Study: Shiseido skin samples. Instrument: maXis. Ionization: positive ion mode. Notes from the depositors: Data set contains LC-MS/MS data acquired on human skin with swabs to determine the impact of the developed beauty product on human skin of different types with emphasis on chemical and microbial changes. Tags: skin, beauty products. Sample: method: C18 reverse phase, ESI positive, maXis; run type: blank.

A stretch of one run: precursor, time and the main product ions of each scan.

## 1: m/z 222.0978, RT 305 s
(127.076 89); (131.164 100); (151.024 53); (172.126 68); (191.119 18); (205.070 56)

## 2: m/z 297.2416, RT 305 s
(115.076 35); (122.026 80); (146.109 56); (155.105 59); (156.176 67); (157.087 48); (157.102 78); (166.840 11); (179.115 67); (195.144 64); (198.050 43); (201.185 61); (211.200 14); (221.116 55); (221.192 50); (278.183 60); (279.228 52); (280.230 100); (281.050 48); (281.122 53); (281.151 35); (295.260 94)

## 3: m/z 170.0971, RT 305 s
(93.048 7); (134.938 5); (151.146 8); (168.078 6); (170.096 100)

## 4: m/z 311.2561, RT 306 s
(81.068 11); (85.101 11); (113.136 10); (121.097 8); (125.095 15); (141.166 17); (147.082 16); (149.056 15); (156.140 14); (170.005 15); (189.129 11); (203.083 11); (211.213 12); (223.167 12); (235.130 19); (273.146 11); (275.197 11); (280.194 14); (291.278 11); (293.213 15); (295.190 6); (295.315 9); (309.157 6); (309.261 20); (311.255 100)

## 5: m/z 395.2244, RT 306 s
(123.047 16); (155.012 14); (167.000 15); (208.991 8); (215.071 19); (220.141 13); (220.158 8); (243.062 18); (281.019 15); (295.010 12); (301.209 13); (317.221 18); (328.169 10); (331.174 8); (345.189 13); (346.913 10); (347.186 30); (350.248 14); (353.352 6); (354.232 16); (355.033 7); (355.209 9); (357.432 6); (375.221 20); (379.313 12); (393.264 15); (393.293 9); (395.225 100)

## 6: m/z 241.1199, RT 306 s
(99.115 27); (113.028 26); (200.968 32); (200.991 19); (209.132 5); (217.086 31); (241.120 100)

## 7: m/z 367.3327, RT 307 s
(111.006 34); (119.084 30); (125.019 24); (129.053 22); (130.164 34); (137.056 29); (139.054 20); (151.073 9); (174.971 31); (224.076 20); (249.082 22); (250.005 8); (252.158 19); (259.093 9); (296.200 27); (305.073 18); (310.203 16); (329.269 13); (333.252 33); (344.030 35); (349.330 100); (350.342 16); (365.141 66)

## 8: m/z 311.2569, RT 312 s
(113.096 9); (117.091 24); (127.074 12); (141.158 11); (171.115 12); (177.090 10); (205.085 10); (205.121 12); (208.098 17); (235.135 19); (236.111 9); (237.155 13); (245.112 12); (249.246 8); (269.041 7); (293.147 11); (293.213 14); (309.167 14); (309.204 20); (309.234 7); (311.255 100)

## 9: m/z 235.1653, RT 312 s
(101.059 44); (177.133 20); (178.042 8); (181.082 7); (192.966 22); (199.117 13); (217.093 25); (218.083 17); (219.138 71); (220.130 18); (235.164 100)

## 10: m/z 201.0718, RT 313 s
(153.962 20); (165.004 13); (175.133 17); (178.984 18); (182.982 8); (183.138 9); (184.096 15); (185.155 15); (201.075 100)

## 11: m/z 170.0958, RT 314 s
(113.961 4); (125.104 5); (148.063 4); (153.124 3); (170.097 100)

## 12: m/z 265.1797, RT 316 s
(95.086 43); (105.068 28); (107.067 35); (164.985 5); (173.152 7); (181.841 17); (193.065 32); (205.032 12); (205.122 29); (215.011 26); (229.040 28); (238.167 20); (248.006 22); (262.897 26); (265.177 100)

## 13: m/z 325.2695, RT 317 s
(89.003 30); (99.990 23); (139.112 28); (151.070 25); (197.118 24); (223.117 7); (239.108 22); (241.151 22); (251.195 19); (267.260 27); (275.895 24); (281.219 22); (287.166 20); (293.208 14); (307.265 25); (309.146 14); (309.221 30); (323.195 22); (323.217 24); (323.252 24); (325.267 100)

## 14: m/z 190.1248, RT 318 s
(117.069 11); (134.937 7); (135.113 11); (136.087 2); (145.103 1); (153.951 8); (167.971 10); (173.002 12); (190.125 100)

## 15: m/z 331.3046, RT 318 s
(117.077 41); (149.064 26); (149.096 22); (167.103 16); (178.133 20); (183.170 26); (189.073 20); (196.131 14); (220.934 24); (256.106 19); (268.265 14); (269.163 31); (269.187 20); (275.231 27); (289.140 20); (293.177 17); (295.704 8); (296.226 28); (297.085 22); (297.250 22); (303.174 19); (313.206 31); (314.301 32); (329.200 30); (329.230 30); (329.282 15); (331.301 100)

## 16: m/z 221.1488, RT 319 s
(128.151 100); (137.131 84); (161.116 16); (175.034 55); (209.124 67)

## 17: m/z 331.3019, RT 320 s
(85.085 8); (95.016 18); (109.099 22); (125.059 20); (131.098 33); (137.131 17); (141.128 20); (149.093 18); (150.072 31); (237.205 12); (242.936 20); (257.140 12); (259.943 21); (268.271 16); (275.153 18); (287.208 26); (294.911 21); (295.168 13); (299.250 13); (302.255 14); (311.283 15); (313.206 16); (314.222 6); (314.289 18); (329.086 6); (329.221 64); (329.711 9); (331.304 100)

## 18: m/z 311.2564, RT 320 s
(85.098 12); (97.014 20); (125.062 15); (126.099 16); (127.149 40); (135.081 30); (139.074 24); (149.132 16); (151.075 15); (152.149 17); (155.177 15); (167.028 20); (181.091 11); (209.078 11); (211.245 16); (221.131 13); (225.001 20); (225.162 18); (229.058 10); (253.178 16); (255.072 13); (262.198 15); (275.155 14); (277.270 17); (291.265 14); (293.224 15); (294.243 29); (296.191 17); (309.202 13); (309.225 13); (309.257 19); (311.256 100)

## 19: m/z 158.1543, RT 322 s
(116.008 6); (126.102 10); (131.977 6); (141.090 9); (151.064 13); (158.153 100)

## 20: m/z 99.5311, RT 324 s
(81.522 26); (82.839 5); (97.029 100)

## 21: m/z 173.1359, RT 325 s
(91.056 45); (118.051 4); (146.056 14); (155.128 14); (163.120 16); (173.138 100)

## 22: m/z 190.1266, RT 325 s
(144.062 15); (170.959 12); (173.134 20); (190.127 100)

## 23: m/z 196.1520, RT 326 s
(107.075 32); (145.105 46); (149.058 50); (155.142 9); (158.965 24); (163.039 67); (173.140 75); (176.983 100); (178.985 46); (179.109 29); (191.143 55)

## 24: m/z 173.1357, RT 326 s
(91.056 17); (127.094 10); (155.126 17); (156.130 21); (165.161 8); (173.135 100)

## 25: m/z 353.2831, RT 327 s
(107.068 63); (183.108 68); (198.088 56); (222.051 57); (239.936 99); (249.116 68); (258.033 59); (261.082 48); (267.193 57); (277.176 59); (277.207 31); (279.227 100); (281.227 70); (291.173 90); (295.190 76); (301.037 42); (307.209 56); (313.014 40); (334.276 52); (335.839 15); (340.036 52); (351.187 67)

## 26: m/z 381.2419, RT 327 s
(167.063 10); (210.958 7); (231.139 6); (321.215 6); (328.305 5); (339.177 2); (343.187 2); (345.267 4); (365.120 1); (365.237 9); (379.289 3); (381.246 100)

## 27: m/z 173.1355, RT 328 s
(92.058 18); (93.071 7); (105.070 16); (107.048 11); (132.099 14); (173.134 100)

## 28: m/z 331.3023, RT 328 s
(77.003 40); (123.111 53); (139.147 52); (141.088 39); (147.082 75); (149.055 72); (177.100 70); (179.107 45); (223.066 90); (231.186 60); (233.207 22); (253.278 37); (259.191 35); (260.126 51); (261.225 44); (273.188 33); (277.199 51); (291.148 26); (298.247 37); (312.221 41); (313.201 48); (313.286 44); (315.245 28); (328.702 64); (329.195 74); (329.235 100)

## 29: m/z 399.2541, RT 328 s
(141.040 29); (161.080 24); (170.052 25); (227.083 19); (238.227 16); (284.929 7); (289.219 22); (297.162 22); (297.234 20); (321.330 28); (325.210 3); (343.086 20); (379.314 46); (380.321 16); (382.152 15); (383.148 17); (397.177 35); (397.240 18); (397.322 23); (399.250 100)

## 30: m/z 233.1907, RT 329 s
(173.080 4); (196.145 3); (200.102 4); (202.128 5); (205.036 4); (207.052 2); (217.104 7); (217.162 12); (221.149 4); (223.016 4); (224.152 3); (226.017 5); (233.190 100)

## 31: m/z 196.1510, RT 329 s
(91.058 33); (97.092 10); (99.063 12); (109.103 15); (125.091 20); (151.162 5); (157.029 10); (158.963 5); (173.135 66); (174.138 32); (174.971 14); (178.124 10); (179.178 10); (181.878 3); (191.144 13); (196.150 100)

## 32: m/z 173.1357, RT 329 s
(81.069 10); (89.057 8); (91.056 15); (131.086 8); (154.996 7); (155.184 14); (156.958 8); (167.040 11); (173.135 100)

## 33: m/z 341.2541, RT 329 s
(81.070 13); (117.998 16); (121.104 17); (136.919 10); (167.068 16); (169.069 11); (171.083 14); (182.029 13); (193.194 11); (215.050 8); (223.158 10); (225.167 10); (226.055 14); (231.139 7); (233.225 11); (245.867 12); (251.200 15); (281.249 4); (286.276 8); (297.174 12); (301.137 6); (321.225 8); (323.243 30); (325.259 25); (325.310 3); (339.065 8); (339.252 44); (339.291 28); (341.255 100)

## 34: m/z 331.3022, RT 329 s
(109.103 21); (119.084 23); (131.088 24); (139.102 24); (141.126 19); (147.115 13); (149.064 16); (149.083 27); (149.131 15); (159.019 15); (175.101 15); (197.149 13); (207.026 15); (209.161 19); (217.088 19); (223.059 100); (223.168 18); (224.061 19); (225.038 21); (225.063 8); (226.043 13); (237.220 16); (239.110 16); (247.086 19); (257.232 24); (279.235 31); (290.076 17); (290.893 17); (299.052 19); (305.275 13); (313.288 43); (316.024 23); (329.161 13); (329.195 36); (329.298 9); (331.300 65)

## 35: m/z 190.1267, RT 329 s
(170.966 27); (173.132 100); (174.135 29); (190.127 46)

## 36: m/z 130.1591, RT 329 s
(88.025 7); (120.044 8); (130.159 100)

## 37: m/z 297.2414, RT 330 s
(99.042 14); (100.073 8); (101.069 10); (113.059 10); (114.089 9); (137.094 9); (157.084 12); (201.130 10); (221.138 6); (221.192 4); (227.043 3); (227.200 6); (235.211 8); (237.142 6); (245.096 9); (251.174 10); (263.235 6); (266.017 10); (266.278 7); (273.176 7); (279.231 29); (280.235 17); (281.051 7); (281.251 10); (283.034 20); (295.265 7); (297.239 100)

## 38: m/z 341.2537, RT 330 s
(81.069 23); (111.112 20); (123.115 26); (124.058 29); (129.051 15); (136.010 28); (149.060 28); (163.142 16); (173.095 19); (175.073 22); (186.099 22); (198.045 26); (212.152 32); (239.181 21); (245.154 24); (251.151 17); (257.159 25); (271.029 20); (301.163 19); (305.920 15); (307.362 20); (311.000 9); (312.943 37); (319.220 14); (322.213 11); (323.167 24); (323.243 45); (324.236 5); (325.205 23); (325.255 100); (327.230 14); (339.063 13); (339.200 16); (339.239 78); (339.299 27)

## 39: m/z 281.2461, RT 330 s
(99.062 11); (111.081 49); (121.104 30); (123.078 33); (137.098 29); (138.997 18); (147.120 38); (159.121 26); (162.133 30); (163.107 29); (165.088 23); (167.145 37); (189.162 25); (191.171 26); (211.957 11); (221.157 28); (225.166 16); (240.127 21); (254.050 27); (265.069 31); (265.131 21); (265.216 23); (265.258 25); (281.243 100)

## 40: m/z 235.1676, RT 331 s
(101.060 11); (101.092 12); (155.076 10); (157.091 14); (167.058 7); (169.950 14); (177.054 12); (186.994 12); (195.867 4); (217.153 10); (218.116 12); (219.183 15); (235.168 100)
